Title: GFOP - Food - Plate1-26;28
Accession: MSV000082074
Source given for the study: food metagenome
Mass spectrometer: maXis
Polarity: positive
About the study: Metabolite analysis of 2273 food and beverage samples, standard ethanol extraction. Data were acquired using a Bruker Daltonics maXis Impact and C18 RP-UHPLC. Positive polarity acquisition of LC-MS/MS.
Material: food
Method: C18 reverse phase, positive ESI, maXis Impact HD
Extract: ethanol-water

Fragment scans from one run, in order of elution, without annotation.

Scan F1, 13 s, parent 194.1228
x = [70.066, 82.065, 83.060, 84.082, 93.046, 107.049, 110.071, 111.073, 135.044]
int = [201, 36, 134, 295, 66, 100, 999, 50, 110]

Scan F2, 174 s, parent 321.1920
x = [70.067, 84.082, 93.046, 110.072, 111.071, 120.080, 127.087, 129.104, 141.100, 166.062, 176.119, 178.133, 190.132, 197.163, 221.139, 223.153, 233.144, 234.123, 235.117, 251.151, 263.140, 264.143]
int = [143, 341, 54, 999, 64, 190, 94, 114, 44, 285, 69, 127, 74, 59, 60, 94, 53, 152, 127, 159, 234, 45]

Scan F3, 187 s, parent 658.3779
x = [86.097, 101.071, 185.091, 187.144, 197.128, 202.118, 212.103, 213.087, 215.139, 216.141, 230.114, 313.151, 315.130, 316.186, 325.188, 331.162, 343.198, 426.234, 444.246, 445.249, 640.367, 658.378]
int = [81, 204, 89, 97, 191, 114, 155, 98, 999, 126, 419, 73, 90, 300, 409, 137, 180, 229, 572, 151, 95, 146]

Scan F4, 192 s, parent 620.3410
x = [181.096, 269.937, 289.942, 291.939, 331.952, 333.951, 351.960, 353.955, 363.241, 391.237, 393.971, 413.979, 415.974, 455.988, 457.979, 475.995, 477.989, 478.984, 540.007, 541.011, 558.016, 559.019]
int = [62, 32, 56, 33, 72, 39, 56, 38, 56, 70, 172, 109, 111, 170, 48, 199, 347, 44, 999, 92, 333, 39]

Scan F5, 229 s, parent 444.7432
x = [70.066, 86.095, 98.059, 116.070, 126.057, 183.148, 211.144, 217.117, 231.160, 308.196, 339.673, 367.166, 388.203, 388.704, 389.214, 390.213, 391.231, 392.241, 409.252, 426.277, 434.228, 440.256]
int = [487, 428, 320, 999, 198, 862, 742, 235, 192, 483, 560, 171, 893, 646, 245, 212, 275, 173, 247, 175, 345, 204]

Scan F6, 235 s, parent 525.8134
x = [70.066, 101.071, 116.071, 169.135, 197.129, 198.129, 212.103, 213.123, 214.127, 215.135, 230.113, 296.196, 297.202, 298.177, 313.153, 325.187, 331.162, 343.196, 395.266, 397.244, 426.236, 444.247]
int = [65, 39, 115, 99, 203, 30, 38, 999, 109, 34, 62, 152, 35, 43, 29, 45, 31, 45, 46, 35, 45, 70]

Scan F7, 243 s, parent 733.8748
x = [70.067, 120.081, 136.074, 147.077, 217.134, 227.100, 233.126, 244.128, 245.132, 261.125, 262.123, 408.193, 413.244, 414.245, 452.219, 502.275, 555.770, 556.274, 598.317, 603.807, 685.339, 733.877]
int = [43, 117, 128, 170, 139, 54, 137, 999, 119, 210, 40, 103, 108, 51, 46, 71, 64, 50, 49, 38, 37, 188]

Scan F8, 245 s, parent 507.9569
x = [70.066, 127.086, 133.061, 155.080, 169.132, 185.165, 197.128, 198.125, 213.088, 226.118, 230.114, 231.117, 243.134, 325.190, 339.201, 340.208, 371.191, 410.273, 438.272, 439.276, 468.246, 469.250]
int = [118, 92, 104, 71, 53, 56, 79, 104, 168, 385, 999, 128, 54, 199, 216, 55, 72, 97, 134, 62, 349, 138]

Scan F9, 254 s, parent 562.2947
x = [70.066, 120.080, 129.102, 136.076, 166.086, 169.133, 181.096, 197.128, 209.094, 217.133, 226.155, 245.130, 263.139, 264.142, 292.169, 303.179, 326.172, 373.224, 389.220, 489.237, 536.288, 537.290]
int = [275, 350, 182, 108, 147, 100, 96, 123, 131, 201, 302, 113, 999, 227, 56, 64, 196, 192, 147, 74, 289, 132]

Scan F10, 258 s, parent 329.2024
x = [70.066, 72.083, 120.081, 121.085, 149.059, 169.136, 171.149, 172.152, 195.115, 197.128, 199.145, 200.148, 225.123, 263.139, 264.142, 280.203, 296.201, 298.211]
int = [259, 169, 428, 71, 151, 167, 999, 155, 44, 192, 925, 114, 45, 438, 65, 153, 119, 135]

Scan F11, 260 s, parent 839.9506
x = [120.083, 136.076, 147.075, 185.164, 213.160, 217.135, 244.129, 245.131, 261.124, 376.224, 408.192, 530.289, 530.779, 555.769, 652.343, 652.846, 653.350, 733.876, 734.376, 734.880, 816.432, 839.949]
int = [49, 180, 77, 208, 335, 144, 999, 218, 55, 109, 66, 54, 58, 44, 174, 115, 47, 100, 78, 59, 74, 119]

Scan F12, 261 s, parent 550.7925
x = [70.066, 133.059, 136.075, 155.081, 183.150, 213.086, 217.134, 218.137, 230.113, 231.114, 235.143, 236.146, 240.170, 245.129, 252.133, 263.139, 337.223, 338.226, 360.191, 365.219, 366.219, 399.204]
int = [146, 77, 401, 291, 249, 190, 248, 49, 999, 130, 257, 42, 118, 160, 199, 123, 453, 104, 52, 288, 69, 133]

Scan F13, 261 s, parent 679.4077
x = [70.066, 116.071, 120.080, 183.149, 197.128, 211.145, 213.123, 214.126, 217.133, 219.148, 245.128, 247.143, 263.138, 308.196, 312.192, 316.164, 318.180, 360.191, 361.196, 409.245, 431.229, 638.350]
int = [35, 75, 40, 29, 33, 44, 999, 122, 109, 42, 110, 35, 46, 37, 38, 35, 24, 91, 28, 32, 34, 61]

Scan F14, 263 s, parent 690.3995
x = [70.065, 116.071, 183.150, 197.127, 211.145, 213.123, 214.126, 308.195, 312.192, 409.243, 537.299, 633.856, 634.359, 634.863, 638.351, 690.399]
int = [36, 28, 83, 38, 82, 999, 140, 22, 24, 25, 23, 177, 126, 44, 33, 35]

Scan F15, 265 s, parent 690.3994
x = [70.066, 116.071, 183.150, 197.130, 211.144, 213.123, 214.126, 308.197, 312.195, 527.799, 537.305, 633.856, 634.356, 634.858, 635.351, 638.350, 690.397]
int = [28, 76, 116, 25, 84, 999, 135, 34, 29, 20, 21, 177, 107, 34, 20, 48, 45]

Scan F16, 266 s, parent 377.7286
x = [70.067, 120.080, 126.054, 167.120, 169.134, 170.135, 171.150, 184.143, 195.113, 197.129, 198.134, 199.142, 263.140, 268.201, 294.181, 295.184, 296.197, 297.200, 360.192, 365.255, 367.270]
int = [123, 31, 33, 23, 642, 58, 44, 45, 47, 999, 101, 27, 138, 24, 65, 21, 438, 98, 25, 45, 57]

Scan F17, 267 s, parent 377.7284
x = [70.066, 120.079, 169.133, 170.138, 171.151, 184.138, 195.111, 197.129, 198.132, 199.141, 263.138, 264.140, 268.199, 294.183, 296.197, 297.202, 360.188, 365.255, 367.273]
int = [204, 27, 701, 53, 28, 46, 27, 999, 86, 35, 126, 23, 32, 81, 585, 103, 32, 25, 70]

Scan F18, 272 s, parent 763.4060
x = [70.067, 136.076, 147.075, 148.079, 217.135, 230.114, 235.142, 244.128, 245.133, 252.130, 263.141, 281.125, 299.133, 337.231, 338.220, 365.217, 366.215, 384.228, 529.270, 576.304, 609.338, 655.329]
int = [64, 74, 219, 50, 56, 196, 62, 999, 149, 54, 67, 92, 62, 91, 53, 124, 53, 58, 49, 46, 92, 74]

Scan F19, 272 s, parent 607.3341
x = [70.066, 133.060, 136.075, 155.081, 183.150, 185.164, 213.086, 213.160, 217.133, 230.113, 231.117, 240.170, 245.128, 252.133, 261.125, 337.223, 338.227, 365.220, 366.223, 376.223, 399.203, 594.327]
int = [85, 64, 179, 136, 134, 165, 122, 153, 128, 999, 121, 46, 118, 96, 58, 284, 60, 214, 50, 47, 78, 73]

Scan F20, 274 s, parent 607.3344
x = [70.067, 136.075, 155.082, 183.150, 185.165, 213.086, 213.158, 217.134, 230.114, 231.118, 233.128, 240.169, 245.127, 252.133, 263.140, 337.224, 338.225, 360.192, 365.220, 399.202, 408.189, 594.323]
int = [90, 165, 149, 118, 173, 122, 135, 97, 999, 122, 49, 67, 107, 134, 57, 294, 66, 104, 163, 81, 48, 47]

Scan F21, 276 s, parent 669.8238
x = [120.079, 136.076, 217.133, 229.153, 245.128, 261.123, 279.169, 342.177, 360.191, 376.226, 473.276, 474.277, 475.282, 541.277, 541.778, 612.805, 622.028, 623.031, 625.318, 625.821, 661.310, 669.822]
int = [55, 75, 73, 54, 59, 62, 57, 62, 106, 212, 999, 234, 53, 91, 84, 53, 851, 172, 148, 108, 126, 150]

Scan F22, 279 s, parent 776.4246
x = [70.067, 169.133, 197.129, 209.094, 230.115, 245.114, 246.115, 296.197, 331.163, 342.182, 355.165, 356.147, 395.264, 455.267, 472.293, 486.270, 583.323, 584.329, 626.347, 707.410, 725.420, 726.423]
int = [44, 51, 67, 49, 202, 999, 121, 146, 225, 94, 64, 52, 78, 103, 59, 43, 350, 100, 84, 115, 165, 79]

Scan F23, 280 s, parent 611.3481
x = [70.067, 120.082, 169.133, 195.113, 197.129, 209.092, 217.135, 245.114, 246.117, 296.198, 342.182, 355.159, 367.271, 395.266, 427.270, 455.265, 456.270, 472.291, 492.320, 555.334, 583.323, 584.326]
int = [105, 52, 125, 65, 262, 60, 54, 999, 110, 331, 195, 56, 50, 178, 92, 156, 72, 71, 65, 51, 177, 72]

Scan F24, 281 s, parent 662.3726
x = [70.064, 148.062, 169.131, 197.131, 245.113, 246.117, 296.198, 298.174, 326.212, 342.180, 355.161, 369.249, 397.245, 398.245, 428.275, 455.265, 468.313, 472.288, 496.316, 497.315, 583.328, 622.030]
int = [73, 64, 63, 79, 999, 188, 90, 215, 91, 241, 63, 65, 333, 90, 64, 207, 102, 115, 271, 117, 171, 599]

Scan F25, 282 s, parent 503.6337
x = [86.096, 112.090, 119.048, 136.075, 137.079, 193.097, 214.159, 215.146, 221.091, 240.099, 249.160, 253.167, 258.106, 277.160, 288.197, 334.173, 371.190, 399.270, 416.286]
int = [92, 44, 40, 999, 92, 102, 37, 31, 60, 31, 106, 49, 63, 38, 34, 94, 36, 41, 32]

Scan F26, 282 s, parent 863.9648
x = [130.052, 147.078, 173.129, 201.123, 227.101, 244.129, 245.132, 299.137, 300.193, 314.177, 337.224, 365.218, 463.255, 576.312, 609.335, 610.345, 645.329, 655.342, 680.374, 772.405, 776.423, 777.438]
int = [28, 138, 32, 81, 49, 999, 169, 28, 134, 29, 66, 58, 40, 34, 39, 28, 35, 51, 29, 25, 31, 34]

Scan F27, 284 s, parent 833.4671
x = [230.112, 245.113, 246.115, 296.194, 325.185, 342.181, 343.196, 355.163, 395.265, 426.234, 427.272, 444.243, 455.268, 472.294, 486.272, 555.340, 583.326, 584.331, 739.441, 820.492, 827.428, 828.430]
int = [51, 999, 100, 82, 64, 106, 54, 49, 84, 48, 53, 90, 108, 47, 47, 50, 349, 130, 61, 91, 374, 160]

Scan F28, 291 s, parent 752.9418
x = [70.066, 86.096, 126.054, 195.111, 197.129, 211.144, 263.139, 264.143, 296.196, 308.200, 360.192, 361.195, 362.197, 391.234, 409.246, 424.748, 459.261, 537.300, 620.342, 638.352, 639.349, 751.434]
int = [29, 25, 29, 25, 61, 32, 483, 107, 23, 25, 999, 222, 34, 21, 30, 21, 23, 26, 22, 57, 33, 77]

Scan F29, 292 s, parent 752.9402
x = [126.056, 136.076, 183.150, 195.109, 197.130, 211.144, 263.139, 264.142, 296.196, 308.198, 360.191, 361.195, 362.196, 409.245, 459.260, 537.306, 620.346, 638.349, 639.351, 650.391, 751.431]
int = [50, 40, 35, 25, 45, 31, 433, 81, 26, 54, 999, 220, 46, 28, 40, 41, 23, 62, 26, 32, 57]

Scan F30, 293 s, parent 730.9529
x = [70.066, 86.098, 169.134, 183.148, 197.128, 211.141, 231.171, 310.213, 324.229, 441.305, 461.259, 510.798, 511.306, 559.334, 559.829, 560.333, 615.872, 616.375, 616.879, 672.409, 672.919, 730.958]
int = [178, 118, 999, 147, 893, 178, 266, 297, 123, 181, 129, 272, 287, 320, 179, 131, 560, 293, 167, 181, 148, 628]

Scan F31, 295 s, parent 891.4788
x = [197.128, 199.107, 227.102, 230.113, 249.127, 296.197, 326.171, 331.162, 395.265, 430.231, 455.267, 475.223, 476.225, 496.311, 527.282, 583.325, 584.327, 626.350, 707.409, 708.407, 725.419, 726.423]
int = [190, 167, 613, 361, 149, 357, 417, 383, 296, 151, 214, 860, 228, 158, 141, 729, 284, 330, 410, 159, 999, 387]

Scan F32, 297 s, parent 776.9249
x = [150.060, 199.108, 227.103, 242.150, 245.128, 249.125, 296.197, 298.177, 326.172, 342.180, 397.245, 398.247, 427.272, 455.264, 472.290, 475.222, 475.790, 476.227, 496.315, 497.315, 583.324, 584.324]
int = [109, 386, 999, 100, 100, 246, 104, 457, 500, 151, 439, 145, 99, 265, 105, 696, 134, 203, 578, 184, 514, 194]

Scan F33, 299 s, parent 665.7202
x = [70.067, 86.096, 101.072, 136.073, 169.133, 183.150, 197.130, 217.134, 227.104, 230.116, 245.117, 246.114, 249.160, 258.114, 284.171, 342.184, 405.217, 455.265, 472.290, 583.317, 622.029, 623.032]
int = [58, 89, 54, 110, 62, 70, 96, 57, 71, 64, 158, 55, 106, 56, 54, 66, 66, 84, 53, 69, 999, 160]

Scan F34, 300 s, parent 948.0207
x = [136.073, 169.135, 197.129, 227.103, 296.195, 326.171, 340.164, 342.182, 395.268, 411.219, 427.270, 444.248, 455.268, 475.223, 476.225, 583.325, 584.324, 739.434, 820.491, 838.505, 839.508, 908.487]
int = [283, 238, 440, 759, 356, 695, 199, 272, 310, 269, 208, 215, 299, 999, 298, 885, 267, 278, 289, 839, 380, 210]

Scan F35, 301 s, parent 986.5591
x = [136.075, 169.133, 197.128, 244.128, 245.113, 246.117, 340.159, 341.182, 342.184, 355.166, 373.170, 455.264, 472.293, 583.323, 584.321, 638.349, 728.394, 827.428, 828.434, 850.136, 850.464, 850.800]
int = [64, 74, 111, 106, 999, 149, 76, 155, 179, 70, 98, 141, 68, 386, 108, 104, 87, 210, 148, 75, 100, 72]

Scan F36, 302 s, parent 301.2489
x = [84.082, 85.083, 95.085, 129.104, 130.087, 131.088, 147.111, 238.221, 239.222, 301.245]
int = [999, 39, 65, 116, 533, 73, 202, 46, 50, 56]

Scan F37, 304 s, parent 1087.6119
x = [120.082, 136.077, 195.115, 197.125, 213.161, 229.155, 326.207, 327.210, 328.212, 340.162, 360.192, 425.251, 453.245, 609.346, 620.340, 638.349, 714.885, 715.381, 924.499, 925.012, 984.561, 985.562]
int = [26, 34, 29, 27, 31, 144, 999, 199, 32, 94, 57, 32, 71, 32, 39, 26, 67, 35, 37, 46, 36, 27]

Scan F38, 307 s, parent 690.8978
x = [86.097, 129.104, 136.075, 137.080, 166.063, 173.130, 193.094, 197.131, 217.133, 221.096, 249.160, 250.164, 251.148, 277.154, 288.200, 299.132, 334.178, 371.204, 401.288, 514.372, 642.425, 690.888]
int = [117, 81, 999, 133, 56, 47, 47, 49, 63, 52, 516, 75, 54, 170, 55, 47, 246, 48, 55, 67, 81, 57]

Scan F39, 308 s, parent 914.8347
x = [197.129, 199.107, 226.119, 227.103, 249.126, 296.197, 326.171, 340.162, 342.181, 453.247, 455.266, 475.222, 476.224, 583.325, 584.323, 635.349, 636.346, 638.349, 653.360, 654.364, 834.474, 908.486]
int = [153, 153, 181, 607, 232, 192, 468, 380, 241, 493, 236, 999, 192, 794, 288, 183, 177, 358, 727, 299, 159, 198]

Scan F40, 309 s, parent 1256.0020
x = [199.108, 227.102, 249.128, 326.171, 327.175, 342.183, 455.266, 475.223, 476.225, 477.223, 555.331, 583.324, 584.328, 603.278, 638.350, 838.434, 838.934, 839.437, 1032.606, 1057.539, 1058.540, 1157.606]
int = [90, 368, 87, 317, 67, 73, 113, 999, 236, 79, 65, 544, 166, 84, 77, 144, 140, 62, 95, 273, 143, 63]

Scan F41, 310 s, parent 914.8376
x = [197.128, 199.108, 226.119, 227.102, 249.127, 296.197, 326.171, 340.161, 342.180, 453.246, 455.265, 475.222, 476.226, 583.323, 584.327, 635.354, 636.340, 638.350, 653.362, 654.365, 809.421, 908.488]
int = [153, 164, 239, 656, 228, 180, 496, 382, 246, 521, 287, 999, 259, 865, 270, 202, 155, 329, 815, 247, 171, 185]

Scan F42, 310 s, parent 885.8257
x = [150.059, 169.134, 197.128, 199.107, 227.102, 249.127, 296.198, 326.171, 342.181, 453.248, 455.264, 475.222, 476.228, 538.334, 566.330, 567.333, 583.323, 584.327, 602.340, 602.840, 638.352, 809.419]
int = [187, 180, 266, 253, 778, 249, 265, 384, 302, 253, 443, 889, 223, 186, 924, 258, 999, 360, 341, 254, 233, 186]

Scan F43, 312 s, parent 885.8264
x = [169.132, 197.129, 199.108, 227.103, 296.197, 326.169, 340.163, 342.181, 453.248, 455.267, 472.295, 475.226, 476.232, 537.302, 538.331, 566.331, 567.331, 583.324, 584.326, 602.339, 638.349, 809.419]
int = [251, 263, 342, 727, 266, 599, 196, 386, 266, 422, 206, 766, 208, 187, 244, 978, 300, 999, 450, 225, 236, 229]

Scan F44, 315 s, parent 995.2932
x = [136.075, 197.128, 199.107, 213.160, 227.102, 249.127, 296.198, 326.171, 342.182, 409.245, 455.264, 475.223, 476.225, 537.303, 583.325, 584.327, 620.340, 638.351, 809.419, 908.488, 944.511, 945.011]
int = [185, 220, 207, 334, 671, 294, 244, 456, 256, 189, 386, 999, 211, 185, 908, 338, 178, 422, 195, 196, 219, 245]

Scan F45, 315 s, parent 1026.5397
x = [136.076, 173.128, 201.123, 202.126, 217.133, 227.102, 245.127, 296.200, 300.192, 301.195, 326.173, 340.162, 435.261, 453.248, 455.266, 463.255, 475.223, 583.324, 638.352, 709.700, 988.529, 1026.536]
int = [132, 335, 872, 110, 105, 182, 92, 83, 999, 186, 129, 163, 99, 118, 84, 244, 365, 147, 86, 90, 97, 92]

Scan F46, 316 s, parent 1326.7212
x = [227.103, 249.128, 326.171, 342.181, 455.266, 475.222, 476.227, 477.224, 583.325, 584.328, 603.280, 638.352, 682.390, 908.490, 944.510, 945.012, 945.516, 1032.611, 1033.616, 1057.540, 1058.543, 1059.544]
int = [280, 68, 334, 68, 125, 999, 242, 75, 577, 185, 98, 88, 61, 58, 124, 131, 65, 124, 68, 331, 190, 78]

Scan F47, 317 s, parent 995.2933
x = [136.075, 185.166, 197.128, 199.107, 213.160, 227.102, 249.128, 296.194, 326.171, 342.181, 455.265, 475.222, 476.226, 537.307, 583.324, 584.327, 620.344, 638.353, 809.421, 944.509, 945.010, 945.516]
int = [271, 234, 203, 278, 374, 669, 280, 327, 566, 329, 458, 959, 209, 253, 999, 347, 199, 353, 222, 227, 233, 234]

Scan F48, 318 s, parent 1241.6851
x = [441.308, 475.222, 583.325, 649.323, 730.954, 731.455, 734.377, 734.877, 807.908, 808.410, 864.451, 864.951, 865.456, 920.994, 921.494, 1094.674, 1131.076, 1131.577, 1132.078, 1151.695, 1152.698, 1241.681]
int = [756, 770, 698, 612, 661, 618, 564, 437, 550, 493, 830, 638, 462, 637, 560, 359, 772, 865, 606, 743, 427, 999]

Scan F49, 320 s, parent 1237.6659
x = [227.103, 245.113, 441.308, 475.223, 583.325, 584.326, 638.352, 649.321, 730.955, 731.455, 734.373, 734.877, 807.909, 827.433, 864.452, 864.953, 920.992, 1032.612, 1131.076, 1131.577, 1132.079, 1151.695]
int = [302, 760, 424, 759, 999, 356, 378, 375, 392, 333, 370, 304, 307, 315, 520, 371, 320, 300, 384, 421, 293, 422]

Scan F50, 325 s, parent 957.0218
x = [150.059, 226.117, 227.102, 245.129, 249.128, 326.172, 340.162, 342.182, 453.248, 455.264, 475.223, 476.227, 583.324, 584.326, 609.339, 638.351, 809.421, 834.471, 867.965, 868.464, 908.485, 933.543]
int = [210, 210, 723, 204, 287, 460, 579, 257, 274, 297, 999, 219, 831, 281, 218, 348, 204, 209, 214, 216, 202, 243]

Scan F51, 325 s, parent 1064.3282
x = [227.103, 230.114, 249.125, 296.195, 326.172, 340.162, 342.182, 365.219, 412.220, 453.246, 455.267, 475.223, 476.228, 529.298, 583.322, 584.328, 638.353, 692.361, 933.535, 1032.603, 1057.538, 1058.543]
int = [561, 170, 182, 273, 394, 293, 188, 174, 240, 300, 334, 999, 269, 332, 716, 252, 304, 223, 175, 269, 356, 207]

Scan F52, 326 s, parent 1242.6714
x = [227.103, 296.195, 326.171, 340.161, 409.244, 455.264, 475.222, 476.227, 583.326, 584.325, 638.351, 639.359, 761.887, 772.405, 818.429, 818.930, 819.430, 1032.611, 1033.606, 1057.542, 1058.539, 1183.614]
int = [308, 122, 345, 208, 103, 145, 999, 232, 575, 164, 322, 117, 94, 95, 144, 108, 106, 264, 138, 338, 192, 114]

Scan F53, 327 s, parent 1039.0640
x = [199.109, 227.103, 249.124, 326.173, 340.160, 411.227, 428.254, 453.247, 455.267, 475.222, 476.227, 537.307, 574.289, 583.323, 584.328, 638.350, 639.357, 809.419, 908.487, 933.538, 1032.613, 1033.616]
int = [227, 652, 221, 433, 345, 293, 288, 324, 354, 999, 230, 184, 196, 866, 276, 322, 185, 243, 193, 216, 366, 197]

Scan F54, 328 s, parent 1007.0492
x = [201.123, 226.118, 227.103, 249.127, 300.192, 326.171, 340.162, 342.182, 365.219, 453.247, 455.265, 463.254, 475.223, 476.226, 583.325, 584.328, 638.350, 809.419, 908.486, 933.542, 968.018, 968.524]
int = [357, 194, 646, 282, 559, 494, 506, 253, 185, 313, 323, 215, 999, 227, 923, 317, 380, 216, 207, 248, 196, 215]

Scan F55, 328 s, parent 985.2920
x = [213.160, 226.119, 227.102, 249.127, 326.171, 340.162, 342.181, 365.220, 376.223, 453.247, 455.265, 475.223, 476.227, 583.325, 584.328, 620.341, 638.351, 809.422, 908.488, 924.506, 925.008, 933.537]
int = [214, 236, 737, 291, 422, 550, 259, 173, 178, 349, 322, 999, 225, 891, 330, 234, 404, 210, 249, 206, 253, 240]

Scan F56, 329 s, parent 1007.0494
x = [199.108, 201.124, 226.119, 227.102, 249.126, 296.199, 300.191, 326.171, 340.162, 342.181, 453.247, 455.265, 463.256, 475.222, 476.227, 583.324, 584.325, 638.353, 809.419, 908.487, 933.539, 968.527]
int = [191, 295, 193, 595, 265, 177, 582, 409, 494, 257, 341, 264, 226, 999, 249, 882, 319, 366, 179, 184, 221, 203]

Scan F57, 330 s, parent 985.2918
x = [150.058, 199.108, 213.160, 226.120, 227.102, 249.127, 326.171, 340.163, 342.180, 365.217, 453.244, 455.266, 475.224, 476.226, 583.324, 584.326, 620.343, 638.353, 908.491, 924.506, 925.006, 933.539]
int = [166, 165, 219, 202, 630, 282, 448, 508, 230, 162, 362, 356, 999, 246, 865, 309, 277, 342, 165, 175, 216, 234]

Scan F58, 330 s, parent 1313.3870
x = [227.102, 326.172, 340.162, 409.245, 453.247, 455.264, 475.223, 476.225, 477.224, 583.324, 584.327, 603.281, 620.344, 638.352, 639.355, 924.506, 925.009, 984.557, 1032.608, 1033.613, 1057.540, 1058.544]
int = [243, 271, 120, 92, 86, 134, 999, 243, 98, 586, 229, 108, 134, 254, 90, 104, 107, 107, 300, 155, 446, 210]

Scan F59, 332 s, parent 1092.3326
x = [227.099, 326.169, 365.215, 410.169, 428.178, 455.263, 475.223, 476.224, 523.252, 541.264, 542.263, 583.325, 584.321, 638.351, 640.331, 641.328, 803.391, 864.451, 1032.612, 1033.606, 1057.532, 1058.543]
int = [219, 410, 182, 491, 286, 227, 999, 185, 847, 703, 196, 589, 236, 211, 935, 256, 235, 179, 211, 207, 333, 219]

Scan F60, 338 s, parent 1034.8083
x = [169.133, 227.103, 245.128, 249.128, 326.170, 340.164, 342.183, 365.219, 383.229, 411.223, 412.226, 453.245, 455.268, 475.223, 476.223, 574.287, 575.290, 583.327, 584.325, 609.343, 638.354, 1032.605]
int = [195, 478, 157, 221, 325, 217, 196, 213, 682, 999, 327, 228, 204, 837, 200, 511, 182, 528, 281, 248, 284, 242]

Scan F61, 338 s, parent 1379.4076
x = [227.103, 326.170, 365.219, 383.231, 411.224, 412.228, 455.265, 475.223, 476.228, 574.289, 575.290, 583.324, 584.328, 603.281, 609.343, 638.349, 818.406, 864.464, 1032.608, 1057.540, 1058.541, 1059.550]
int = [161, 258, 197, 162, 687, 179, 158, 999, 274, 593, 201, 558, 160, 156, 208, 188, 165, 145, 253, 671, 350, 132]

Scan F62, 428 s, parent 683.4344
x = [622.031, 683.433]
int = [35, 999]

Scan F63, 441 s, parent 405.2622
x = [283.261, 284.267, 311.194, 329.199, 405.260]
int = [234, 133, 90, 79, 999]
